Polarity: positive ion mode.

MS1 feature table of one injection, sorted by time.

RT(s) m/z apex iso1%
59 277.030 1.1e2 -
59 118.087 1.1e2 -
59 460.200 6.1e1 -
61 592.988 3.4e1 -
63 275.996 3.4e1 -
64 189.040 5.0e1 -
65 131.035 3.2e1 -
70 230.987 4.8e1 -
71 233.058 3.8e1 -
71 332.996 3.3e1 -
72 189.044 3.2e1 -
73 229.952 6.5e1 -
73 405.986 4.7e1 -
73 271.982 3.7e1 -
74 124.040 9.3e1 -
77 182.028 7.3e1 -
78 277.032 1.2e2 -
78 302.136 7.5e1 -
78 115.039 5.3e1 -
79 146.093 5.0e1 -
80 130.048 4.0e1 -
80 158.003 3.7e1 -
80 340.081 3.2e1 -
82 332.995 6.3e1 -
82 318.041 7.1e1 -
82 128.951 3.9e1 -
85 277.030 1.0e2 -
86 155.975 3.8e1 -
86 252.072 3.5e1 -
87 133.033 8.7e1 -
88 162.023 9.0e1 -
88 340.081 6.6e1 21
88 974.221 7.6e1 -
88 615.181 5.1e1 -
88 346.044 3.6e1 -
88 308.521 3.4e1 -
89 233.059 1.2e2 -
89 705.084 4.4e1 -
90 277.033 8.5e1 10
90 143.958 3.4e1 -
